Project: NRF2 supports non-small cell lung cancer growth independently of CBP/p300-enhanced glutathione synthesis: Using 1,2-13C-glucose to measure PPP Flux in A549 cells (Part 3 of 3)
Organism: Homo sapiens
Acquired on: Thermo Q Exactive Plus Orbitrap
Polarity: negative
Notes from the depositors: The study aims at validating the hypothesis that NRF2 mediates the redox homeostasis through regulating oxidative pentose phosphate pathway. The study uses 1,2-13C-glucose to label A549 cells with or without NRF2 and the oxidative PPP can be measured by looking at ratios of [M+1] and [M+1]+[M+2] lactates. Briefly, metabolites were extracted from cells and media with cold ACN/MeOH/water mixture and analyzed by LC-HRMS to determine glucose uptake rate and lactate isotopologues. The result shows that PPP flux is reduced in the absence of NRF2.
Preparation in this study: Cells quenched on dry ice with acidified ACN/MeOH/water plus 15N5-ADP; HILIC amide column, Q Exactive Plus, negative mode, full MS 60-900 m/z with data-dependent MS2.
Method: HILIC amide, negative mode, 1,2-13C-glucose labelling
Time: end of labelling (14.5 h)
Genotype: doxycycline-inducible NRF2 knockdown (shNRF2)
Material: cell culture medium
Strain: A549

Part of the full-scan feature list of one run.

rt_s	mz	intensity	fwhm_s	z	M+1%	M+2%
59	157.050	1.4e5	6	-	-	-
59	323.190	1.3e5	3	-	-	-
59	197.154	1.3e5	17	-	-	-
59	166.050	1.1e5	1	-	-	-
59	207.012	1.1e6	3	-	-	-
59	101.023	8.9e5	5	-	-	-
59	88.969	2.1e5	3	-	-	-
59	185.027	1.5e5	3	-	-	-
59	378.054	1.4e5	3	-	-	-
59	176.843	1.2e5	19	-	-	-
59	411.224	1.1e5	4	-	-	-
60	317.212	3.2e5	3	1	32	-
60	158.060	3.0e5	3	-	-	-
60	145.050	2.7e5	3	-	-	-
60	171.065	1.9e5	13	-	-	-
60	337.025	1.9e5	3	-	-	-
60	387.229	1.5e5	3	-	-	-
60	225.186	1.3e5	10	-	-	-
60	128.996	1.2e5	3	-	-	-
60	231.124	1.2e5	2	-	-	-
60	196.025	1.0e5	3	-	-	-
60	530.049	9.9e4	2	-	-	-
60	255.368	9.9e4	3	-	-	-
60	146.024	9.6e4	8	-	-	-
60	110.024	9.5e4	7	-	-	-
60	326.148	7.6e4	2	-	-	-
60	117.928	8.3e5	9	-	-	-
60	454.052	4.8e5	2	1	32	20
60	213.186	4.0e5	5	-	-	-
60	390.204	2.1e5	3	-	-	-
60	295.228	1.4e5	3	-	-	-
60	169.123	1.4e5	61	-	-	-
60	427.032	1.2e5	2	-	-	-
60	309.205	1.1e5	2	-	-	-
60	128.034	9.9e4	9	-	-	-
60	514.019	9.8e4	2	-	-	-
60	421.156	8.8e4	2	-	-	-
60	285.029	8.6e4	3	-	-	-
60	394.844	7.7e4	13	-	-	-
60	280.115	7.8e4	2	-	-	-
60	187.061	7.7e4	7	-	-	-
60	61.001	7.2e4	23	-	-	-
61	277.181	6.0e5	3	-	-	-
61	149.008	5.1e5	1	-	-	-
61	333.220	3.1e5	3	-	-	-
61	448.174	2.0e5	2	-	-	-
61	445.200	1.7e5	3	-	-	-
61	152.034	1.1e5	2	-	-	-
61	304.079	9.3e4	3	-	-	-
61	198.113	7.5e4	4	-	-	-
61	199.170	1.0e6	3	-	-	-
61	162.055	5.0e5	2	-	-	-
61	137.023	2.2e5	3	-	-	-
61	505.135	1.4e5	3	-	-	-
61	325.311	9.5e4	3	-	-	-
61	268.094	9.3e4	6	-	-	-
61	209.934	9.2e4	3	-	-	-
61	118.932	7.4e4	6	-	-	-
61	138.019	7.8e5	3	1	7	-
61	199.006	4.8e5	3	-	-	-
61	298.247	3.7e5	5	-	-	-
61	239.092	1.7e5	3	-	-	-
61	117.033	1.6e5	3	-	-	-
61	593.131	1.3e5	3	-	-	-
61	208.046	1.5e5	2	-	-	-
61	326.140	1.0e5	3	-	-	-
61	421.282	1.0e5	2	-	-	-
61	212.045	9.5e4	2	-	-	-
61	151.006	9.3e4	3	-	-	-
61	125.899	8.2e4	5	-	-	-
61	195.102	7.9e4	5	-	-	-
61	386.161	7.6e4	3	-	-	-
62	149.009	9.7e5	2	-	-	-
62	226.061	9.0e5	2	1	12	7
62	211.046	7.8e5	3	-	-	-
62	249.149	1.6e5	3	-	-	-
62	248.582	1.3e5	3	-	-	-
62	200.173	1.2e5	7	-	-	-
62	151.024	1.1e5	3	-	-	-
62	440.000	1.1e5	3	-	-	-
62	316.188	9.5e4	3	-	-	-
62	372.167	7.2e4	2	-	-	-
62	269.212	1.0e6	3	1	18	-
62	287.045	2.1e5	3	-	-	-
62	309.171	1.8e5	7	-	-	-
62	150.008	1.1e5	3	-	-	-
62	227.005	8.8e4	3	-	-	-
62	449.313	8.1e4	3	-	-	-
62	263.165	5.9e5	3	1	18	-
62	243.036	2.2e5	3	-	-	-
62	301.023	1.7e5	3	-	-	-
62	253.123	1.4e5	3	-	-	-
62	304.035	7.9e4	3	-	-	-
62	377.004	7.4e4	3	-	-	-
62	72.008	7.0e4	15	-	-	-
62	447.135	6.5e5	3	1	24	-
62	156.000	3.3e5	97	-	-	-
62	301.060	2.0e5	2	-	-	-
62	405.250	1.7e5	3	-	-	-
62	213.055	1.5e5	3	-	-	-
